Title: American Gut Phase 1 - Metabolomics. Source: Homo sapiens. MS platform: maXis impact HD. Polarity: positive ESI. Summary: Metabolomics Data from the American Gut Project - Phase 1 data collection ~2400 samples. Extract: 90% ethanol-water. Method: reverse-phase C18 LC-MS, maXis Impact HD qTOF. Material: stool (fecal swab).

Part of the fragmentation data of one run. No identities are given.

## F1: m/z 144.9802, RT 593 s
Mass	norm. int.
121.967	999
131.961	516
144.983	265
123.965	67

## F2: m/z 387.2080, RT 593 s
Mass	norm. int.
341.186	999
385.257	961
363.150	500
228.073	448
342.201	346
109.063	333
89.060	307
343.139	231

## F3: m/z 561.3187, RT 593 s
Mass	norm. int.
561.326	999
559.380	951
124.089	186
310.312	77
515.326	74
559.488	74
282.279	71
165.088	64
453.911	63
125.074	58
457.275	58
98.982	45
321.291	43
411.271	43
469.319	41
189.163	40
296.295	38
311.290	38

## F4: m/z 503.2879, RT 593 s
Mass	norm. int.
503.285	999
501.331	106
399.240	81
457.285	77
501.372	75
254.114	67
501.514	65
213.187	55
265.252	51
195.105	49
215.178	45
408.160	39
446.248	39
458.275	39
480.191	31

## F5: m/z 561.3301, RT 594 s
Mass	norm. int.
559.384	999
561.323	891
124.088	161
310.313	126
457.276	97
515.307	90
282.275	73
110.914	68
515.355	64
97.099	60
485.226	59
121.100	57
516.328	51
179.069	49
212.989	48
243.121	44
135.120	42
247.237	42

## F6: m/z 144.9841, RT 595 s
Mass	norm. int.
121.967	999
144.985	405
131.958	147
122.964	43

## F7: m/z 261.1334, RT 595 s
Mass	norm. int.
261.131	999
259.120	108
205.112	87
135.110	71
83.010	61

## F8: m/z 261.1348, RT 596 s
Mass	norm. int.
206.115	999
179.108	628

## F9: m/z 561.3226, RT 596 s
Mass	norm. int.
561.327	999
559.384	967
457.275	114
515.321	100
282.283	94
299.302	65
137.135	49
559.287	49
309.331	46
510.537	46
559.470	44
281.298	41
310.311	36
117.092	34
326.307	32
171.136	30
319.189	30
558.469	30

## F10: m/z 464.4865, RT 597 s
Mass	norm. int.
464.482	999
393.449	124
133.083	108
311.357	87
182.193	80
228.183	80
461.204	77
462.270	74
246.161	71
87.052	62
367.025	62

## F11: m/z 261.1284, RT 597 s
Mass	norm. int.
164.103	999
90.974	774
189.099	548

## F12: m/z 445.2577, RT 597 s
Mass	norm. int.
443.335	999
443.297	630
399.229	283
154.058	220
356.210	205
400.246	170
193.118	163
99.116	120
192.183	113
443.260	113

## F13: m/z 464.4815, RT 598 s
Mass	norm. int.
464.482	999
156.150	72
99.121	70
223.066	59
208.210	53
205.159	51
229.106	51
383.014	49
230.977	47
222.227	45
403.208	45
407.230	43
462.121	43
408.249	31
424.443	31

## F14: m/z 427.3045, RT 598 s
Mass	norm. int.
427.304	999
425.456	137
165.095	117
425.209	98
424.449	82
412.372	67
97.100	57
204.107	55
425.301	55
135.119	51
389.216	51
229.073	48
335.217	48
171.140	46
147.120	43
123.115	41
380.304	41
422.452	41

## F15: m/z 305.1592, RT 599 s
Mass	norm. int.
305.158	999
303.312	155
303.219	81
303.144	78
138.051	57

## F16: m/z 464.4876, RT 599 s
Mass	norm. int.
464.484	999
407.243	60
446.465	60
422.065	56
462.373	56
392.405	45
462.222	45
266.016	40

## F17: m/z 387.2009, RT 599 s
Mass	norm. int.
387.197	999
385.254	518
385.292	174
341.184	127
385.191	125
385.213	122
342.198	91
87.044	81
130.047	62
269.257	42
303.056	42

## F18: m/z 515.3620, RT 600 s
Mass	norm. int.
513.343	999
512.499	489
229.244	468
201.129	308
139.076	298
512.393	287
513.489	276
512.005	266
256.263	244
197.977	234
283.272	223
469.329	191
416.465	181

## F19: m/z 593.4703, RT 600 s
Mass	norm. int.
311.295	999
265.253	270
312.299	202
590.520	202
247.243	190
135.118	74
121.102	45
149.132	43
591.526	43
266.258	43
97.102	36
111.118	32
248.244	32
125.096	30
163.148	28
83.086	27
313.302	26
177.165	24

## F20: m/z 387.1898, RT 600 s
Mass	norm. int.
385.255	999
341.194	517
385.304	383
319.393	219
285.165	144
338.292	139
233.187	129
284.198	124
338.171	124
149.131	114
383.934	114
369.389	109
384.082	104
215.124	80
283.151	80
340.871	80

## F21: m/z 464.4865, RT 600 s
Mass	norm. int.
464.483	999
407.232	89
212.092	79
347.219	77
193.075	72
461.418	66
134.100	64
299.064	64
372.107	64
185.147	61
379.304	61
266.997	59
322.318	59
446.487	56
223.118	54
373.078	54
462.322	54
421.346	51

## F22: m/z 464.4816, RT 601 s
Mass	norm. int.
464.485	999
266.244	63
239.154	58
267.139	58
195.121	50
419.320	48
363.179	45
364.082	45
402.231	45
133.079	41
462.256	41
89.062	40
95.085	40
224.058	40
227.126	38
462.466	36
335.348	35
407.314	35

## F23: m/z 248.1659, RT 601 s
Mass	norm. int.
124.088	999
165.113	112
149.131	73
135.115	69
125.086	60
206.145	58
122.107	56
95.086	54
125.915	52
108.088	47
107.082	39
206.121	39
190.113	37
121.103	36
148.085	30

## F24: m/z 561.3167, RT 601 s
Mass	norm. int.
559.379	999
282.286	192
559.521	159
458.287	134
124.089	124
558.433	124
515.280	121
473.265	116
533.315	83
558.465	83
101.059	81
395.202	81
503.298	81
516.309	76
264.270	66
299.291	63
457.344	63
149.129	53

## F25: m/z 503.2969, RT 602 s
Mass	norm. int.
501.339	999
457.276	576
225.170	355
486.397	346
500.033	288
255.155	279
486.546	269
483.375	250
299.163	192
311.296	192
459.433	192
458.271	182
500.343	182
501.053	182
480.175	163
319.171	154
500.175	154

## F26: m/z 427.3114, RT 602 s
Mass	norm. int.
427.305	999
424.449	190
425.453	144
219.145	110
197.129	105
425.198	100
424.420	83
173.104	76
341.190	71
424.486	61
207.103	58
425.286	58
125.089	56
200.204	54
425.511	44

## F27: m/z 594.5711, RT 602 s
Mass	norm. int.
311.295	999
312.299	225
265.254	216
247.243	152
135.118	56
121.102	47
266.258	42
313.301	32
97.102	32
149.133	32
248.246	32
163.149	26
177.166	26
591.522	26
111.117	22

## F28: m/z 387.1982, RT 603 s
Mass	norm. int.
387.199	999
385.257	469
341.197	218
342.200	67
329.157	61
165.093	50
371.228	48
300.280	44
295.178	38
235.173	36

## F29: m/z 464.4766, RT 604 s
Mass	norm. int.
464.483	999
91.068	85
462.434	69
227.197	67
262.146	67
267.138	59
417.219	59
447.480	59
344.222	56
407.238	54
338.345	51
363.386	46
394.211	46
208.207	44
449.346	41

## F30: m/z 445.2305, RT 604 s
Mass	norm. int.
399.235	999
443.325	999
443.303	860
299.155	360
425.324	270
401.249	246
179.960	229
341.186	221
443.260	221
328.688	197
442.350	164
443.201	164
442.430	139
400.238	131

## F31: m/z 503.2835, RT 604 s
Mass	norm. int.
503.282	999
501.327	110
501.380	74
457.266	50
151.078	36
492.403	32
128.078	31
485.046	30
350.974	27
458.286	27
499.366	25
415.228	24
199.083	21
309.287	21
456.197	20

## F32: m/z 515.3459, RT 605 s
Mass	norm. int.
512.507	999
512.384	661
513.507	563
513.361	549
513.180	478
203.134	450
256.269	422
134.089	408
107.050	394
242.861	394
513.278	380
283.256	366
315.187	338
499.424	338
450.238	309
469.308	295
469.364	295
111.116	281

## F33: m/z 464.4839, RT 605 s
Mass	norm. int.
464.482	999
407.247	83
407.197	77
152.079	62
85.103	60
415.761	57
445.450	43
89.057	38
349.361	33
376.385	33

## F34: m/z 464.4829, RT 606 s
Mass	norm. int.
464.479	999
461.369	46
195.127	37
331.191	33
339.335	30
445.252	24
239.146	23
401.823	22
462.312	22
462.279	21
283.174	20
208.206	18
227.201	18

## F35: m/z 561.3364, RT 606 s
Mass	norm. int.
559.381	999
124.087	146
559.327	130
515.317	94
556.670	63
242.282	61
139.073	55
309.338	52
469.310	50
559.259	45
375.206	44
558.446	44
203.198	41
545.641	41
165.168	39
310.313	39
151.152	38
184.067	38

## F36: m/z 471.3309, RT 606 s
Mass	norm. int.
471.329	999
469.333	75
468.413	68
425.294	64
89.058	51
283.284	41
468.270	38
469.264	38
468.315	36
427.263	30

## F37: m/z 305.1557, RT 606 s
Mass	norm. int.
305.157	999
195.086	77
303.149	49

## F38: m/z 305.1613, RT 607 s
Mass	norm. int.
303.147	999
191.183	339

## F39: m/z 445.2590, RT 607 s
Mass	norm. int.
443.342	999
443.299	715
399.229	700
400.238	369
341.189	338
311.868	238
116.066	208
342.202	208
161.131	184
181.092	169
360.245	146
440.508	146
443.254	146
350.211	123

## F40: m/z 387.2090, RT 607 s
Mass	norm. int.
385.253	999
385.288	521
341.193	444
89.095	225
163.143	176
184.134	126
324.307	110

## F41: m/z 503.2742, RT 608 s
Mass	norm. int.
457.284	999
399.238	283
165.128	220
501.293	197
433.203	189
458.272	173
501.336	157
158.059	126
443.329	126

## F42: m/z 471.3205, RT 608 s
Mass	norm. int.
271.160	999
204.177	899
469.364	833
468.417	766
452.386	700
430.406	666
349.196	600
425.266	600
371.324	566
469.252	566

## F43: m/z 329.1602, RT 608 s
Mass	norm. int.
329.157	999
85.068	118
283.149	83
327.208	76
326.694	59

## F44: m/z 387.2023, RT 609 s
Mass	norm. int.
387.198	999
385.253	276
341.193	222
283.114	49
342.198	47
283.155	45
383.882	45
223.102	37
380.215	35

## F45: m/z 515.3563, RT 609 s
Mass	norm. int.
515.358	999
513.349	105
391.284	48
477.775	45
284.267	44
256.225	36
190.132	29
199.177	29
312.177	29
470.330	29
512.388	26
454.433	23

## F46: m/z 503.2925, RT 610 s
Mass	norm. int.
457.282	999
501.345	464
331.222	294
457.140	209
445.249	194
133.083	186
369.739	178
500.323	170
501.385	163
399.243	147
263.170	139

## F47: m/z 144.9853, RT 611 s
Mass	norm. int.
121.967	999
131.961	339
144.983	290
123.965	28
132.960	25

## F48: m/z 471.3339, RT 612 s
Mass	norm. int.
471.333	999
413.122	71
468.305	71
443.157	42
468.364	37
157.104	34

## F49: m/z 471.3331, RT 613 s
Mass	norm. int.
471.333	999
469.252	94
431.232	64
279.114	59
155.103	54
99.086	38
437.253	37
468.187	35
469.293	35
393.348	33
468.266	32
374.382	30
468.449	29
303.137	27
354.164	25
396.346	25
469.465	25

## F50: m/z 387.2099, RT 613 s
Mass	norm. int.
385.259	999
341.195	438
303.314	152
199.032	108
295.195	89
255.154	82
371.220	82
189.795	78
267.814	78
344.228	78
384.019	74
382.835	71
368.215	59
381.170	59

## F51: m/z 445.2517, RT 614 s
Mass	norm. int.
443.302	999
399.242	673
397.988	298
443.194	284
400.234	187
265.182	146
353.224	146

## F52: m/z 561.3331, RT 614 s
Mass	norm. int.
559.380	999
559.511	123
515.319	98
558.458	81
289.145	51
558.013	49
124.089	46
516.327	42
551.964	41
559.471	41
558.552	40
127.085	38
558.397	38
201.160	37
429.371	35
282.274	30
559.254	30
558.260	26

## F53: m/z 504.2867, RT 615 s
Mass	norm. int.
457.280	999
501.343	895
399.245	770
399.216	603
283.154	583
357.185	562
432.361	520
242.224	500
345.165	479
365.230	479
415.239	479
198.086	437
457.229	437
256.272	416
447.266	374
502.319	374
447.172	354
502.366	333

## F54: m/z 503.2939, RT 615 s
Mass	norm. int.
457.276	999
500.369	897
501.318	538
88.048	448
501.207	422
168.079	410
458.286	410
149.060	333
149.124	320
359.196	320
257.122	307
501.513	307
326.278	269
336.289	269
418.981	269
483.331	269
360.181	231
500.408	231

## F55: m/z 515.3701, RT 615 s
Mass	norm. int.
513.353	999
471.291	592
201.806	551
214.171	530
272.137	490
512.502	469
256.258	428
355.218	428
469.361	428
469.311	388
513.111	367
512.442	326

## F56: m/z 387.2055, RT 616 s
Mass	norm. int.
385.255	999
341.197	590
385.298	214
181.156	201
342.193	201
317.208	162
293.035	156
247.246	149
201.060	136

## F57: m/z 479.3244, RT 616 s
Mass	norm. int.
479.323	999
477.327	111
237.155	102
116.996	90
354.266	87
267.171	63
311.136	57
198.979	54
439.323	54
476.282	54
476.218	51
476.494	51

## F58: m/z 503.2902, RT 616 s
Mass	norm. int.
503.283	999
501.333	81
501.381	72
109.100	48
256.260	46
500.384	40
490.447	38
411.268	37
437.160	35
495.391	35
133.105	32
457.275	28
485.292	28
461.012	26
475.254	25

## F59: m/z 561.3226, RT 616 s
Mass	norm. int.
561.324	999
559.383	971
559.515	157
515.320	141
558.524	116
516.328	73
401.286	70
416.166	70
124.084	63
445.270	61
181.160	60
453.268	56
536.859	46
215.148	45
249.135	45
282.279	45
310.314	45
183.063	43

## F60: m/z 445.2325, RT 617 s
Mass	norm. int.
443.297	999
399.240	897
443.333	874
305.219	203
416.266	172
225.111	148
433.271	148
377.026	140
425.084	133

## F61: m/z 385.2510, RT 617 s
Mass	norm. int.
385.257	999
341.190	388
383.268	363
137.060	229
190.985	229
324.142	204
283.162	197
135.119	159
230.138	146
114.090	140
240.107	127
192.859	115
368.385	108

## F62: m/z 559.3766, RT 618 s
Mass	norm. int.
559.380	999
515.317	187
557.392	119
556.861	80
388.761	72
415.227	72
557.526	72
95.086	66
556.417	58
329.196	51
457.266	51
469.296	51
377.256	49
165.099	45
353.236	45
400.987	45
188.112	43
420.939	43

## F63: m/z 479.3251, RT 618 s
Mass	norm. int.
479.325	999
98.985	129
419.277	93
477.266	73
124.938	70
420.251	59
435.352	59
99.989	56
232.131	56
242.291	56
264.138	53
312.139	53
314.265	51
311.141	48
364.176	45
454.932	45

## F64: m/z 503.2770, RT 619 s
Mass	norm. int.
503.283	999
457.276	158
201.906	80
168.078	65
278.970	65
350.862	64
392.458	58
501.316	55
491.822	47
273.218	45
90.980	44
458.295	44
214.157	38
399.251	36
261.075	35
415.237	35
459.292	33
471.263	31

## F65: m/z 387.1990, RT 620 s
Mass	norm. int.
387.199	999
385.268	141
341.195	61
385.205	61
89.061	55
319.224	37
284.140	30
321.144	28
330.995	28
205.084	25
283.155	23
321.063	23
371.223	23

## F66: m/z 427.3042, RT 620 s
Mass	norm. int.
427.303	999
90.982	88
425.298	72
132.100	66
425.340	64
165.095	46
425.024	46
405.969	40

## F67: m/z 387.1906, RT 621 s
Mass	norm. int.
385.260	999
341.192	475
385.295	362
342.204	140
119.090	113
385.215	108
87.039	99
283.148	95
368.387	95
153.024	86
310.136	81

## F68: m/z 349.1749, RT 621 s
Mass	norm. int.
347.167	999
301.049	837
227.199	720
347.133	511
228.200	418

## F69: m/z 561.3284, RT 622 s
Mass	norm. int.
561.323	999
559.385	658
559.515	119
515.323	70
559.322	67
559.458	52
282.274	44
394.967	40
124.942	36
135.118	33
183.059	33
369.229	32
558.529	32
243.299	31
458.281	31
132.101	28
249.256	28
97.104	27

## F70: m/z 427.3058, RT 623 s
Mass	norm. int.
427.303	999
165.088	67
425.179	62
401.090	58
110.078	56
425.343	49
425.292	38
178.099	36

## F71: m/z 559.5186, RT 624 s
Mass	norm. int.
559.522	999
515.329	179
203.129	131
457.283	128
557.355	126
557.432	126
177.105	94
536.836	83
149.131	80
386.134	72
87.043	70
311.228	70
499.317	70
511.332	67
399.204	64
469.323	64
124.092	62
341.201	62

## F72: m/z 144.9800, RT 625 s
Mass	norm. int.
121.968	999
144.983	267
131.962	164
123.965	36
132.965	36

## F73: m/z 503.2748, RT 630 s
Mass	norm. int.
457.282	999
475.475	494
436.963	367
501.326	367
158.964	321
284.261	298
367.109	275
458.229	275
399.234	264
439.260	253
501.375	253
458.278	230
455.360	218
392.047	207
400.241	195
437.247	195
454.225	184
